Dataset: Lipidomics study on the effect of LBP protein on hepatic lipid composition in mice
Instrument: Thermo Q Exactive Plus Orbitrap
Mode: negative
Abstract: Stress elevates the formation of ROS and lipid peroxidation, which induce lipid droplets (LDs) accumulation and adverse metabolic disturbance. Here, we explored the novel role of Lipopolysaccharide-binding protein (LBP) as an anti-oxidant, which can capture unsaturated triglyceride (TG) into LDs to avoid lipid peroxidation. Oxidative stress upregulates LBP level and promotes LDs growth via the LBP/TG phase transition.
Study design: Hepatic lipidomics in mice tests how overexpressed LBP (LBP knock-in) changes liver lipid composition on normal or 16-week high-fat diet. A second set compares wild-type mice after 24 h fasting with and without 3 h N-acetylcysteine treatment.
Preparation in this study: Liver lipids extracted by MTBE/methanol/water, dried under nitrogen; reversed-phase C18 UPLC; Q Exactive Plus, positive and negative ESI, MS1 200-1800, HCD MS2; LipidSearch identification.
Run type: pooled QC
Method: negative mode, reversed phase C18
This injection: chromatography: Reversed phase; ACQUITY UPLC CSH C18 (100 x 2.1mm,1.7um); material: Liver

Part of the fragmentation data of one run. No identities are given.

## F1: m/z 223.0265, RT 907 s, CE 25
(110.9369 1)
(154.9947 1)
(179.1059 2)
(223.0263 100)

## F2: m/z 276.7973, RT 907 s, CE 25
(126.9032 34)
(149.1688 2)
(228.8806 3)
(276.7974 100)

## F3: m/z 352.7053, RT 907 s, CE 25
(126.9033 80)
(144.8867 5)
(352.7054 100)

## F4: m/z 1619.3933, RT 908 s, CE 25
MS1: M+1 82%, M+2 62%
(75.9605 4)
(91.0204 55)
(92.9997 15)
(149.0078 37)
(165.0391 93)
(166.0399 9)
(223.0265 100)
(224.0265 17)
(228.4808 5)
(239.0573 23)
(297.0446 8)
(301.5480 3)

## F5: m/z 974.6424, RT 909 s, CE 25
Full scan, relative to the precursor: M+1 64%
(126.9032 100)

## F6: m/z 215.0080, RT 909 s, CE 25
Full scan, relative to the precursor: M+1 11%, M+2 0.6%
(214.9590 1)
(215.0078 100)
(215.0562 1)
(215.1265 1)

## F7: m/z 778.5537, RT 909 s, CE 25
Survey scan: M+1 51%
(110.9449 3)
(126.9031 100)
(157.0902 3)
(229.8607 5)
(280.8046 3)
(455.3451 3)
(456.0568 3)
(486.4850 4)

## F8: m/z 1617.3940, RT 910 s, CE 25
(75.6982 45)
(87.6539 47)
(92.7840 48)
(95.3938 54)
(95.8022 45)
(110.9405 62)
(124.4924 43)
(165.0401 52)
(223.0258 100)
(231.9564 60)
(341.3309 50)
(391.3128 47)
(682.3987 55)

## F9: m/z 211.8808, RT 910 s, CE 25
(126.9032 100)
(211.8809 21)

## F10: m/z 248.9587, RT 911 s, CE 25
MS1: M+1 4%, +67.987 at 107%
(112.9838 100)
(180.9115 6)

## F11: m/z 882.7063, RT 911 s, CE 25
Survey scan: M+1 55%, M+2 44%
(110.9338 100)
(144.8902 83)
(157.9293 86)
(217.8081 79)
(245.7972 80)
(284.7627 82)
(341.0965 75)
(379.1383 86)
(403.9405 80)
(635.6638 79)

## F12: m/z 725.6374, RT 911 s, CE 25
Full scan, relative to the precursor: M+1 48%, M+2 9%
(91.0195 58)
(99.9943 58)
(105.8689 67)
(112.9839 100)
(205.1962 74)
(248.9564 73)
(282.3083 74)
(286.8954 62)

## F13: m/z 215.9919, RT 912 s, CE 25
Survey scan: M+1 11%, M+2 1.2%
(144.0072 2)
(157.8613 1)
(215.9917 100)

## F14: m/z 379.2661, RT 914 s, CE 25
(174.9543 100)
(230.3494 4)
(242.9417 11)

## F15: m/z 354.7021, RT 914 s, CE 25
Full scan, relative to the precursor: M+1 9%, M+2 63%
(126.9032 68)
(227.2693 7)
(229.9413 3)
(354.7022 100)

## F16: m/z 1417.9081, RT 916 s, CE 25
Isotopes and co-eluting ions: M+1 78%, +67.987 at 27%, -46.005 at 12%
(141.8645 25)
(144.9110 33)
(152.9941 30)
(189.0530 26)
(233.8423 30)
(253.2171 65)
(279.2319 100)
(725.4248 31)
(827.4167 47)
(1104.3442 35)
(1417.9049 63)

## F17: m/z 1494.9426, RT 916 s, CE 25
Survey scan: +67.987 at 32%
(78.9571 4)
(152.9939 22)
(254.9417 3)
(279.2310 100)
(280.2324 6)
(303.2313 19)
(415.2229 26)
(439.2229 4)
(591.2088 4)
(853.4391 19)
(877.4348 16)

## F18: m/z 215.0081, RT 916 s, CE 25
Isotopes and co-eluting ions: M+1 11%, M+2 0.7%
(214.9589 1)
(215.0079 100)
(215.0469 1)
(215.0567 1)

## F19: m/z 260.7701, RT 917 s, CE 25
(125.0957 9)
(126.9032 100)
(187.0956 21)
(228.8329 3)
(260.7701 78)

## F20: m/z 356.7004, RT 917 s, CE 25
(78.6696 3)
(98.2722 3)
(126.9032 70)
(141.6254 3)
(230.4609 3)
(334.3622 3)
(356.7000 100)

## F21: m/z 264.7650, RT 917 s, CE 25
(96.9581 9)
(126.9031 100)
(264.7650 71)

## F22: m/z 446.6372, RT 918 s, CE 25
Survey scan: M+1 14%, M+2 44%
(126.9032 38)
(168.0483 5)
(229.7785 8)
(301.5435 7)
(338.6330 6)
(446.6365 100)

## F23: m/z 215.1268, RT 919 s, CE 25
(214.9583 1)
(215.0079 100)

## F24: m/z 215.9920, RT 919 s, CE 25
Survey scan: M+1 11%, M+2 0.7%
(144.0071 2)
(215.9913 100)

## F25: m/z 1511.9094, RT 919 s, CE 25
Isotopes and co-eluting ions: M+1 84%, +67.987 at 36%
(139.0074 19)
(152.9941 19)
(162.6170 16)
(179.6273 18)
(209.7995 19)
(228.9198 34)
(253.2154 22)
(279.2307 100)
(415.2226 20)
(536.5135 17)
(629.9876 18)
(724.1805 18)
(827.4321 23)
(853.4335 35)
(1134.5878 20)
(1443.9146 62)

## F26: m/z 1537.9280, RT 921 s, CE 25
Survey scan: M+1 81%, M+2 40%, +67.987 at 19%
(78.6703 40)
(81.5703 39)
(87.7735 38)
(131.1629 36)
(266.0777 36)
(279.2317 100)
(384.2762 46)
(387.5822 38)
(414.1113 40)
(956.1886 38)
(972.9819 42)
(1298.3713 42)

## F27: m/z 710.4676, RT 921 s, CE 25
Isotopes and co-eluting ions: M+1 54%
(107.9753 10)
(152.9936 20)
(162.8172 10)
(168.0515 9)
(253.2154 34)
(273.9294 10)
(279.2320 100)
(298.8868 11)
(594.1550 10)
(635.2554 11)

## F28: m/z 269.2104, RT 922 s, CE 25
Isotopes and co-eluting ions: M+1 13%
(225.2200 7)
(269.2101 100)

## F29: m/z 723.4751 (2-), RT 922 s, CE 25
(152.9941 7)
(279.2310 100)
(415.2233 19)
(723.4752 3)

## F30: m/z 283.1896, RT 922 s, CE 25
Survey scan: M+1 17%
(221.1900 7)
(230.0864 8)
(239.1986 15)
(265.1805 15)
(283.1911 100)

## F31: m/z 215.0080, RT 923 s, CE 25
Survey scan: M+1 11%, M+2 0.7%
(214.9592 1)
(215.0079 100)

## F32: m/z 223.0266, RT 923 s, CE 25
(179.1061 2)
(223.0265 100)

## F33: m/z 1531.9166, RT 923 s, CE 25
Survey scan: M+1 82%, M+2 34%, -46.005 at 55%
(76.6012 27)
(81.4726 27)
(89.5197 25)
(92.9692 31)
(137.7529 34)
(137.8914 29)
(142.8042 36)
(301.5370 100)
(410.4664 30)
(436.9909 43)
(494.0455 30)
(862.7266 36)
(1080.9220 39)

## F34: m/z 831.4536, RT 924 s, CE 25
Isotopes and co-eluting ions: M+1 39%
(78.9572 14)
(80.9449 9)
(152.9945 20)
(279.2307 100)
(415.2243 52)
(433.2352 16)
(695.4604 24)
(831.4559 85)

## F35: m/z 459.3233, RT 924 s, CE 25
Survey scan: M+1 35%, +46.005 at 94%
(95.8813 6)
(244.1684 5)
(308.2289 5)
(459.3244 100)

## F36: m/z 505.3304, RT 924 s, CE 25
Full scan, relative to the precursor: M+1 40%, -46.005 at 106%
(183.8992 16)
(230.0158 28)
(281.9652 18)
(391.1841 22)
(396.1243 17)
(459.3221 100)

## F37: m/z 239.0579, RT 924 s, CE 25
(91.0203 4)
(223.0264 100)

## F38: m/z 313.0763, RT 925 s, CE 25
(75.0071 19)
(91.0203 100)
(92.9995 13)
(255.2312 6)
(269.2111 6)
(285.2050 3)
(295.2252 3)
(297.0445 7)

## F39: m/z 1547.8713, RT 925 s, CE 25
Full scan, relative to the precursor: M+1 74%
(78.9576 10)
(84.4064 10)
(88.7859 9)
(98.2745 10)
(108.1039 9)
(110.9430 14)
(138.5050 8)
(152.9942 17)
(228.5402 16)
(230.7535 9)
(279.2314 100)
(280.2350 13)
(301.5203 11)
(301.5536 17)
(370.7492 9)
(415.2219 30)
(416.0123 11)
(433.2335 19)
(534.2227 10)
(623.1415 20)
(695.4583 14)
(696.4614 16)
(1069.4357 10)

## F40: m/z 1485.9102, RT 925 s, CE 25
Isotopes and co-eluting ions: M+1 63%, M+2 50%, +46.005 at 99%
(181.1540 73)
(195.0422 64)
(222.9533 74)
(279.2322 100)
(590.7961 73)
(758.8896 70)
(799.0301 63)

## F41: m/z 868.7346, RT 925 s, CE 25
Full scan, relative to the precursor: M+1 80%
(173.9294 93)
(197.2094 90)
(315.3701 95)
(342.8618 100)

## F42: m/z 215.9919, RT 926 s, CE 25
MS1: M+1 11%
(144.0074 2)
(215.9918 100)

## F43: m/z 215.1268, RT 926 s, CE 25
(214.9691 1)
(215.0079 100)
(215.0469 1)
(215.0572 1)
(215.1262 1)

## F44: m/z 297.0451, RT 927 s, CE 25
(279.2307 8)
(297.0452 100)

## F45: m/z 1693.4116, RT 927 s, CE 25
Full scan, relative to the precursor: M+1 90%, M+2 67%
(75.9607 3)
(91.0204 53)
(92.9997 12)
(110.9406 4)
(149.0078 43)
(150.0085 4)
(165.0390 83)
(166.0398 8)
(223.0264 100)
(224.0273 16)
(239.0574 16)
(297.0450 9)
(301.5530 13)

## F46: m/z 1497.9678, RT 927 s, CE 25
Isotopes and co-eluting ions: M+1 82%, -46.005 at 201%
(78.9572 18)
(152.9940 32)
(279.1967 6)
(279.2310 100)
(280.2346 18)
(281.2453 7)
(305.2459 13)
(327.2307 4)
(415.2234 30)
(416.2278 5)
(433.2333 8)
(591.1929 3)
(695.4611 4)
(697.4722 5)
(743.4545 7)
(853.4306 3)
(854.4385 6)
(879.4496 5)
(880.4423 7)
(1497.9795 4)

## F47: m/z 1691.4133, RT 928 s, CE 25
(78.6760 25)
(84.1173 33)
(91.0204 33)
(93.8374 29)
(110.9447 28)
(112.3257 26)
(138.4334 25)
(149.0079 49)
(165.0394 73)
(218.9756 27)
(223.0268 100)
(223.4457 25)
(227.4036 61)
(227.4280 47)
(635.9940 30)
(814.5061 30)
(931.0935 31)

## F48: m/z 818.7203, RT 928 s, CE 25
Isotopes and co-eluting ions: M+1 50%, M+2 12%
(144.9009 27)
(164.8549 23)
(243.7435 27)
(253.2155 100)
(255.2318 49)
(458.3760 30)
(487.3730 24)

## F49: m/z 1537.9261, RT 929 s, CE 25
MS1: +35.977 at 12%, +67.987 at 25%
(144.5903 26)
(229.5056 35)
(279.2301 100)
(301.5408 34)
(415.2198 32)
(498.2067 33)
(626.8793 28)
(683.4929 29)
(853.4478 27)

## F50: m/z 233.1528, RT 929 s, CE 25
(79.8692 2)
(96.9683 2)
(97.0641 14)
(99.9240 6)
(100.9238 13)
(101.9318 4)
(115.9187 8)
(116.9187 13)
(116.9272 4)
(117.9266 10)
(144.9217 3)
(144.9507 8)
(145.9217 8)
(159.0645 32)
(176.9404 11)
(187.9334 8)
(188.9408 25)
(219.9233 3)
(227.8537 7)
(233.1529 100)

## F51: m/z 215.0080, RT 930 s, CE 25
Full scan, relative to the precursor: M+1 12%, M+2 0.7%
(214.9589 1)
(214.9685 1)
(215.0078 100)
(215.0562 1)
(215.1266 1)
